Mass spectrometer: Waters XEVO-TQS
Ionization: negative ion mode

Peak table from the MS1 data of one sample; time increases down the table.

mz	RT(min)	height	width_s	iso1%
172.916	11.96	3.1e6	13	-
197.180	11.96	1.1e6	29	-
190.906	11.96	9.2e5	18	-
96.985	11.96	5.7e5	26	-
244.747	11.96	4.2e5	18	-
196.476	12.01	1.4e6	8	-
155.246	12.01	1.1e6	26	-
175.285	12.01	9.3e5	21	-
133.030	12.01	9.2e5	32	-
156.719	12.01	4.9e5	32	-
94.552	12.05	1.8e6	11	-
167.090	12.05	1.6e6	34	-
172.404	12.05	1.2e6	29	-
178.934	12.05	6.8e5	24	-
118.753	12.05	5.4e5	24	-
254.798	12.05	5.1e5	34	-
172.980	12.10	2.3e6	24	-
179.062	12.10	1.0e6	18	-
122.275	12.10	8.4e5	21	-
154.478	12.10	7.8e5	18	-
156.911	12.10	7.6e5	37	-
304.604	12.10	5.5e5	26	-
173.300	12.14	2.3e6	11	-
117.217	12.14	1.9e6	29	-
154.542	12.14	1.3e6	26	-
174.645	12.14	1.2e6	37	-
200.894	12.14	9.5e5	13	-
190.970	12.14	8.5e5	37	-
82.836	12.14	6.8e5	21	-
191.162	12.14	6.7e5	26	-
65.805	12.14	4.6e5	26	-
173.108	12.18	1.9e6	42	-
232.647	12.18	1.3e6	21	-
196.796	12.18	8.9e5	21	-
72.784	12.18	7.8e5	24	-
254.862	12.18	7.2e5	29	-
173.044	12.23	2.4e6	21	-
173.557	12.23	1.1e6	21	-
217.347	12.23	6.1e5	32	-
336.932	12.23	5.5e5	24	-
174.517	12.23	5.4e5	29	-
336.996	12.23	4.8e5	24	-
95.769	12.23	4.7e5	16	-
173.428	12.23	3.4e5	18	-
234.824	12.23	3.2e5	21	-
117.025	12.27	2.8e6	32	-
117.281	12.27	2.3e6	8	-
194.812	12.27	2.1e6	16	-
117.153	12.27	2.0e6	34	-
154.798	12.27	1.1e6	37	-
118.817	12.27	1.1e6	24	-
156.975	12.27	1.0e6	50	-
166.898	12.31	1.8e6	16	-
122.018	12.31	8.9e5	21	-
220.868	12.31	8.3e5	21	-
337.124	12.31	7.8e5	21	-
168.883	12.31	6.2e5	29	-
197.308	12.31	6.0e5	29	-
116.769	12.36	2.0e6	16	-
216.771	12.36	1.4e6	34	-
141.353	12.36	9.4e5	26	-
82.772	12.36	7.5e5	18	-
105.948	12.36	5.0e5	21	-
94.680	12.40	1.4e6	13	-
174.133	12.40	1.2e6	26	-
166.578	12.40	1.1e6	50	-
118.625	12.40	8.3e5	24	-
97.049	12.40	7.0e5	82	-
173.877	12.40	6.9e5	26	-
83.156	12.40	6.9e5	34	-
216.578	12.40	6.7e5	37	-
96.665	12.40	4.0e5	24	-
301.147	12.40	3.2e5	32	-
166.834	12.45	1.8e6	24	-
194.940	12.45	1.4e6	18	-
209.024	12.45	1.2e6	21	-
59.402	12.45	9.1e5	11	-
282.966	12.45	7.7e5	21	-
336.548	12.45	7.0e5	29	-
175.285	12.45	5.3e5	40	-
59.338	12.49	2.5e6	32	-
166.706	12.49	1.6e6	13	-
140.713	12.49	1.4e6	16	-
155.246	12.49	1.1e6	11	-
117.345	12.49	1.0e6	34	-
221.124	12.49	9.6e5	24	-
208.960	12.49	7.5e5	29	-
73.040	12.49	6.4e5	34	-
195.260	12.49	5.2e5	16	-
133.158	12.53	9.6e5	32	-
155.310	12.53	9.6e5	16	-
61.835	12.53	5.9e5	21	-
300.123	12.53	4.2e5	24	-
122.851	12.53	3.2e5	18	-
217.027	12.58	2.3e6	18	-
216.642	12.58	2.1e6	16	-
94.488	12.58	1.6e6	18	-
140.905	12.58	1.5e6	18	-
140.585	12.58	1.1e6	42	-
216.707	12.58	1.0e6	29	-
